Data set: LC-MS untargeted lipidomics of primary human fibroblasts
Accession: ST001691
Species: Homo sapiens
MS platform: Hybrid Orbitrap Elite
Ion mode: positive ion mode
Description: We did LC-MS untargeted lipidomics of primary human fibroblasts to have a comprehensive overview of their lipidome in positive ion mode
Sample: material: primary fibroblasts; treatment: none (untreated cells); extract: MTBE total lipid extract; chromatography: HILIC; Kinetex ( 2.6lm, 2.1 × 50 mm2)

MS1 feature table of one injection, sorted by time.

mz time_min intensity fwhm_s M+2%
412.342 7.37 4.6e3 13 -
502.373 7.38 7.0e3 36 -
493.408 7.38 6.0e3 16 -
388.269 7.38 6.0e3 7 -
370.295 7.38 5.3e3 5 -
360.274 7.38 5.1e3 10 -
476.321 7.38 5.1e3 12 -
626.462 7.38 5.0e3 5 -
215.080 7.38 4.4e3 7 -
532.384 7.38 3.8e3 9 -
268.212 7.40 8.5e3 39 -
369.125 7.40 6.5e3 14 -
256.176 7.40 5.5e3 11 -
496.421 7.40 5.3e3 8 -
472.399 7.40 5.1e3 12 -
413.290 7.40 4.9e3 15 -
425.366 7.40 4.7e3 6 -
281.196 7.40 3.7e3 12 -
372.274 7.41 6.0e3 6 -
300.202 7.41 5.3e3 20 -
397.295 7.41 5.2e3 9 -
251.201 7.41 5.1e3 8 -
282.191 7.41 4.2e3 5 -
607.388 7.41 3.0e3 6 -
408.368 7.43 7.1e3 21 -
210.185 7.43 6.6e3 10 -
474.342 7.43 6.0e3 25 -
224.186 7.43 5.9e3 14 -
399.322 7.43 5.8e3 26 -
610.624 7.43 5.6e3 13 -
339.345 7.43 5.2e3 7 -
304.300 7.44 6.6e3 39 -
427.306 7.44 6.6e3 7 -
586.431 7.44 6.1e3 12 -
215.126 7.44 6.1e3 8 -
530.405 7.44 5.6e3 10 -
346.223 7.44 4.7e3 7 -
1503.264 7.44 4.2e3 6 -
237.170 7.45 1.2e4 9 -
228.196 7.45 1.2e4 18 -
450.341 7.45 7.8e3 5 -
792.606 7.45 7.5e3 5 -
458.311 7.45 6.4e3 9 -
457.372 7.45 6.3e3 39 -
254.196 7.45 6.0e3 8 -
400.218 7.45 4.6e3 15 -
554.441 7.47 6.6e3 44 -
388.254 7.47 4.8e3 4 -
626.426 7.47 4.2e3 6 -
241.180 7.47 4.2e3 8 -
574.395 7.48 4.9e3 11 -
485.358 7.48 4.8e3 7 -
280.264 7.48 4.6e3 10 -
473.366 7.48 4.6e3 7 -
496.384 7.48 4.5e3 10 -
460.327 7.49 6.1e3 10 -
304.176 7.49 5.4e3 18 -
443.348 7.49 5.2e3 7 -
252.181 7.49 5.0e3 12 -
340.233 7.49 4.7e3 7 -
253.180 7.49 3.8e3 9 -
472.327 7.51 1.1e4 7 -
296.207 7.51 9.9e3 44 -
261.096 7.51 8.1e3 16 -
330.264 7.51 7.3e3 16 -
487.382 7.51 6.3e3 16 -
514.337 7.51 6.2e3 9 -
515.377 7.51 5.9e3 12 -
539.405 7.51 5.4e3 9 -
546.363 7.51 5.4e3 13 -
284.207 7.51 4.1e3 16 -
623.620 7.51 4.0e3 7 -
457.327 7.51 3.6e3 7 -
494.811 7.52 1.3e4 7 -
400.072 7.52 7.5e3 17 -
596.452 7.52 7.2e3 13 -
310.231 7.52 6.8e3 28 -
682.487 7.52 6.3e3 12 -
259.152 7.52 5.9e3 9 -
276.269 7.52 5.8e3 10 -
301.008 7.52 5.5e3 5 -
297.114 7.52 5.3e3 4 -
907.261 7.52 5.2e3 4 -
600.410 7.52 5.0e3 16 -
312.133 7.52 4.7e3 10 -
244.154 7.52 3.9e3 7 -
339.160 7.54 1.1e4 16 -
344.228 7.54 8.7e3 7 -
224.128 7.54 7.4e3 15 -
501.398 7.54 5.1e3 10 -
284.171 7.54 4.6e3 10 -
415.325 7.54 4.2e3 10 -
628.442 7.55 8.7e3 12 -
407.206 7.55 7.3e3 21 -
346.137 7.55 5.9e3 14 -
308.207 7.55 4.4e3 8 -
422.384 7.55 3.9e3 7 -
289.086 7.55 3.6e3 4 -
554.405 7.56 6.2e3 39 -
570.457 7.56 5.9e3 12 -
